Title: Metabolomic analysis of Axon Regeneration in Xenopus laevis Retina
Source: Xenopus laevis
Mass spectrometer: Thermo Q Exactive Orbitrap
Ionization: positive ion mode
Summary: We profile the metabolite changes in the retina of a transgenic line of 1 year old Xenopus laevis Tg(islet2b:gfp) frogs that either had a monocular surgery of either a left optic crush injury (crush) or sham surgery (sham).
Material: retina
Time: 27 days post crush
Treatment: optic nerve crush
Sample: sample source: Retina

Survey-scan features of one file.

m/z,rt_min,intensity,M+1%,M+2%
119.1180,0.50,1.6e6,-,-
83.0609,0.50,1.6e6,5,-
326.3774,0.50,1.5e6,20,-
296.2941,0.50,1.5e6,-,-
195.1225,0.50,1.4e6,-,-
141.1384,0.50,1.4e6,-,-
409.1826,0.50,1.4e6,16,-
342.3360,0.50,1.4e6,16,-
321.1303,0.50,1.4e6,32,-
312.2890,0.50,1.3e6,22,-
212.1489,0.50,1.3e6,-,-
444.3310,0.50,1.3e6,24,-
130.1590,0.50,1.3e6,-,-
146.9801,0.50,1.3e6,-,-
182.1901,0.50,1.3e6,12,-
476.3056,0.50,1.3e6,24,-
527.2736,0.50,1.3e6,38,33
664.4618,0.50,1.3e6,32,-
270.2787,0.50,1.2e6,16,-
698.4227,0.50,1.2e6,34,30
233.0782,0.50,1.2e6,-,-
587.2738,0.50,1.2e6,29,45
641.3649,0.50,1.2e6,36,-
308.2425,0.50,1.2e6,-,-
553.3127,0.50,1.2e6,38,-
472.3623,0.50,1.1e6,26,-
372.2584,0.50,1.1e6,15,-
597.3387,0.50,1.1e6,35,-
449.2864,0.50,1.1e6,32,-
483.2473,0.50,1.1e6,31,29
242.2838,0.50,1.0e6,25,-
437.2349,0.50,1.0e6,21,-
631.2998,0.50,1.0e6,42,33
111.0919,0.50,1.0e6,-,-
537.3388,0.50,1.0e6,30,-
255.1562,0.50,1.0e6,-,-
371.0915,0.50,1.0e6,30,-
314.3046,0.50,9.8e5,3,-
127.1229,0.50,9.6e5,-,-
478.2920,0.50,9.5e5,25,44
277.1044,0.50,9.5e5,-,-
239.1485,0.50,9.4e5,-,-
453.2087,0.50,9.2e5,17,-
509.2866,0.50,9.1e5,19,-
79.9903,0.50,8.9e5,-,-
160.1330,0.50,8.8e5,-,-
543.2474,0.50,8.6e5,22,23
366.2914,0.50,8.2e5,20,43
708.4880,0.50,8.2e5,50,-
132.0031,0.50,8.0e5,-,-
102.1280,0.50,8.0e5,-,-
251.1849,0.50,8.0e5,-,-
348.3254,0.50,8.0e5,-,-
520.3318,0.50,8.0e5,26,-
313.3205,0.50,8.0e5,3,-
506.3234,0.50,7.7e5,41,29
202.1798,0.50,7.6e5,-,-
330.3148,0.50,7.6e5,-,-
296.2427,0.50,7.6e5,-,-
114.1279,0.50,7.5e5,-,-
254.2837,0.50,7.4e5,-,-
129.1386,0.50,7.3e5,-,-
368.4243,0.50,7.3e5,30,-
571.2996,0.50,7.3e5,25,31
172.1693,0.50,7.1e5,-,-
387.0863,0.50,7.1e5,30,-
336.2737,0.50,7.0e5,-,-
270.3149,0.50,7.0e5,-,-
158.1537,0.50,6.9e5,-,-
675.3259,0.50,6.9e5,41,33
301.0745,0.50,6.9e5,-,-
250.2009,0.50,6.8e5,-,-
742.4487,0.50,6.6e5,34,41
302.2837,0.50,6.5e5,-,-
405.0525,0.50,6.5e5,-,-
338.2602,0.50,6.5e5,24,36
312.3619,0.50,6.5e5,-,-
581.3647,0.50,6.5e5,41,-
148.0966,0.50,6.5e5,-,-
374.3409,0.50,6.4e5,4,-
481.2609,0.50,6.4e5,-,-
425.2864,0.50,6.3e5,-,-
210.1333,0.50,6.2e5,-,-
516.3885,0.50,6.1e5,40,-
416.2846,0.50,6.1e5,-,-
285.3275,0.50,6.0e5,-,-
218.1077,0.50,6.0e5,-,-
91.0545,0.50,5.9e5,-,-
719.3520,0.50,5.9e5,40,-
140.0680,0.50,5.8e5,-,-
495.0897,0.50,5.7e5,-,-
685.3910,0.50,5.7e5,39,-
285.2896,0.50,5.7e5,-,-
439.2213,0.50,5.6e5,-,-
90.9771,0.50,5.4e5,-,-
144.1381,0.50,5.4e5,-,-
405.2603,0.50,5.3e5,-,-
228.2318,0.50,5.3e5,-,-
342.1010,0.50,5.2e5,-,-
465.2606,0.50,5.2e5,-,-
268.2111,0.50,5.2e5,-,-
400.3048,0.50,5.2e5,-,-
428.3362,0.50,5.1e5,-,-
100.1124,0.50,5.1e5,-,-
258.2786,0.50,5.1e5,-,-
117.1023,0.50,5.0e5,-,-
141.1020,0.50,5.0e5,-,-
462.2971,0.50,4.9e5,38,-
222.1696,0.50,4.9e5,-,-
625.3909,0.50,4.9e5,48,-
763.3783,0.50,4.8e5,7,5
615.3259,0.50,4.8e5,46,34
340.3204,0.50,4.8e5,-,-
729.4172,0.50,4.8e5,-,-
303.1410,0.50,4.8e5,-,-
186.1850,0.50,4.8e5,-,-
183.1620,0.50,4.7e5,-,-
188.1642,0.50,4.6e5,-,-
193.1810,0.50,4.6e5,-,-
391.1926,0.50,4.6e5,-,-
206.1020,0.50,4.6e5,-,-
121.9744,0.50,4.5e5,-,-
350.1661,0.50,4.5e5,-,-
497.2348,0.50,4.5e5,-,-
242.2474,0.50,4.5e5,-,-
165.1384,0.50,4.4e5,-,-
499.2214,0.50,4.3e5,-,-
317.0485,0.50,4.3e5,-,-
368.3516,0.50,4.3e5,-,-
277.0772,0.50,4.2e5,-,-
226.9511,0.50,4.2e5,-,-
786.4751,0.50,4.1e5,44,-
564.3578,0.50,4.1e5,-,-
272.2942,0.50,4.1e5,-,-
479.0947,0.50,4.1e5,-,-
560.4147,0.50,4.1e5,-,-
271.2740,0.50,4.0e5,-,-
134.0962,0.50,4.0e5,-,-
150.1275,0.50,4.0e5,-,-
174.1486,0.50,4.0e5,-,-
71.0821,0.50,4.0e5,-,-
200.2006,0.50,4.0e5,-,-
541.2610,0.50,4.0e5,-,-
299.3056,0.50,3.9e5,-,-
169.1696,0.50,3.9e5,-,-
205.0791,0.50,3.9e5,-,-
434.2661,0.50,3.8e5,-,-
122.0965,0.50,3.8e5,-,-
703.3780,0.50,3.8e5,-,-
280.2995,0.50,3.8e5,-,-
550.3497,0.50,3.7e5,6,-
329.1928,0.50,3.7e5,-,-
291.2158,0.50,3.7e5,-,-
328.3201,0.50,3.7e5,-,-
108.0810,0.50,3.7e5,-,-
156.0419,0.50,3.6e5,-,-
183.1490,0.50,3.6e5,-,-
155.1541,0.50,3.6e5,-,-
659.3519,0.50,3.5e5,50,-
280.1904,0.50,3.5e5,-,-
326.2529,0.50,3.4e5,-,-
123.0792,0.50,3.4e5,-,-
136.1120,0.50,3.4e5,-,-
130.0862,0.50,3.4e5,-,-
214.2162,0.50,3.2e5,-,-
116.1435,0.50,3.2e5,-,-
752.5143,0.50,3.2e5,59,-
252.1436,0.50,3.2e5,-,-
594.3755,0.50,3.1e5,-,-
259.1147,0.50,3.1e5,-,-
525.2871,0.50,3.1e5,-,-
158.9638,0.50,3.1e5,-,-
460.3103,0.50,3.1e5,-,-
511.0845,0.50,3.0e5,-,-
205.1908,0.50,3.0e5,-,-
276.2683,0.50,3.0e5,-,-
114.0664,0.50,3.0e5,-,-
179.0350,0.50,2.9e5,-,-
608.3840,0.50,2.9e5,-,-
278.2323,0.50,2.9e5,-,-
474.2909,0.50,2.9e5,-,-
389.2500,0.50,2.9e5,-,-
354.2841,0.50,2.8e5,-,-
130.1226,0.50,2.8e5,-,-
669.4170,0.50,2.8e5,-,-
133.0759,0.50,2.8e5,-,-
144.1017,0.50,2.8e5,-,-
370.3671,0.50,2.7e5,-,-
124.0757,0.50,2.7e5,-,-
512.4146,0.50,2.6e5,-,-
340.3931,0.50,2.6e5,-,-
189.0521,0.50,2.6e5,-,-
81.0453,0.50,2.6e5,-,-
172.1329,0.50,2.6e5,-,-
271.1512,0.50,2.5e5,-,-
289.1405,0.50,2.5e5,-,-
172.9795,0.50,2.5e5,-,-
122.0731,0.50,2.5e5,-,-
638.4015,0.50,2.5e5,-,-
294.2788,0.50,2.4e5,-,-
